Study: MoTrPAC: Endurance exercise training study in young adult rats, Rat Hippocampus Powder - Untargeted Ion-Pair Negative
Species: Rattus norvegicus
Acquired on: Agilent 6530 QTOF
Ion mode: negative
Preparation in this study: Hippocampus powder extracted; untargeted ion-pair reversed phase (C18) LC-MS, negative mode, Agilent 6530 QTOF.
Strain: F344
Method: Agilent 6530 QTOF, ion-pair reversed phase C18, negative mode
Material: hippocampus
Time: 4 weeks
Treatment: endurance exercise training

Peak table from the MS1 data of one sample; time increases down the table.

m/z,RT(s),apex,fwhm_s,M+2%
854.254,930,3.0e3,6,-
470.262,930,3.0e3,21,-
681.373,930,2.5e3,11,-
678.398,930,2.4e3,11,-
939.231,930,2.1e3,6,-
1024.209,930,2.0e3,5,-
681.322,930,1.9e3,6,-
1109.184,930,1.5e3,6,-
578.346,930,1.4e3,6,-
769.275,931,4.5e3,5,-
608.324,931,2.0e3,6,-
1194.161,931,1.5e3,6,-
312.171,931,1.3e3,8,-
521.261,932,4.2e3,7,-
606.238,932,2.9e3,8,-
776.195,932,2.3e3,7,-
725.323,932,2.2e3,8,-
518.288,932,1.8e3,5,-
946.149,932,1.5e3,7,-
654.368,932,1.3e3,8,-
1031.125,932,1.3e3,7,-
1116.102,932,1.2e3,6,-
861.171,933,2.9e3,6,-
691.216,933,2.6e3,7,-
909.555,933,1.7e3,6,-
883.540,933,1.7e3,8,-
762.502,933,1.7e3,6,-
925.540,933,1.6e3,6,-
483.301,933,1.2e3,7,-
626.337,933,1.2e3,8,-
880.565,933,1.2e3,4,-
799.411,934,3.8e3,5,-
796.436,934,3.2e3,7,-
558.261,934,2.9e3,6,-
1040.654,934,2.2e3,5,-
1037.678,934,2.0e3,5,-
637.195,934,1.9e3,8,-
643.141,934,1.6e3,8,-
728.212,934,1.5e3,4,-
643.236,934,1.4e3,6,-
485.144,935,4.4e3,9,43
549.242,935,4.1e3,8,-
631.255,935,3.9e3,7,-
390.267,935,3.9e3,8,-
555.192,935,3.9e3,9,-
558.166,935,3.1e3,7,-
634.219,935,2.7e3,8,-
716.236,935,2.6e3,6,-
640.169,935,2.2e3,6,-
801.213,935,1.9e3,7,-
971.174,935,1.8e3,6,-
707.390,935,1.8e3,9,-
793.462,935,1.6e3,6,-
736.404,935,1.5e3,10,-
884.390,935,1.4e3,5,-
881.414,935,1.4e3,5,-
390.312,935,1.3e3,28,-
708.398,935,1.3e3,12,-
886.194,935,1.3e3,8,-
529.432,935,1.2e3,6,-
609.277,936,3.7e3,9,-
541.325,936,2.1e3,9,-
1049.840,936,1.4e3,6,-
971.865,936,1.4e3,9,-
945.505,936,1.2e3,9,-
948.525,936,1.1e3,26,-
873.502,937,1.9e3,7,-
874.504,937,1.7e3,8,-
812.583,937,1.6e3,7,-
609.350,937,1.4e3,12,-
520.313,937,1.3e3,8,-
921.512,937,1.2e3,24,-
922.513,937,1.2e3,33,-
407.258,937,1.1e3,4,-
511.304,938,3.5e3,6,-
396.146,938,1.6e3,32,-
601.419,939,4.6e3,6,-
605.455,939,4.5e3,5,-
1142.119,939,4.4e3,9,-
925.604,939,3.7e3,5,-
788.519,939,3.6e3,7,23
1032.566,939,2.9e3,5,-
629.281,939,2.7e3,7,-
626.306,939,2.4e3,6,-
947.585,939,2.4e3,6,-
365.233,939,1.3e3,7,-
538.350,939,1.3e3,13,-
711.283,939,1.3e3,6,-
929.513,939,1.3e3,6,-
714.256,939,1.2e3,8,-
361.236,940,3.9e3,8,-
571.337,940,3.8e3,9,-
364.211,940,3.6e3,7,-
572.336,940,2.5e3,9,-
923.525,940,1.9e3,16,-
1117.542,940,1.9e3,6,-
650.366,940,1.5e3,12,-
443.240,940,1.4e3,8,-
939.524,940,1.3e3,34,-
868.561,940,1.1e3,37,-
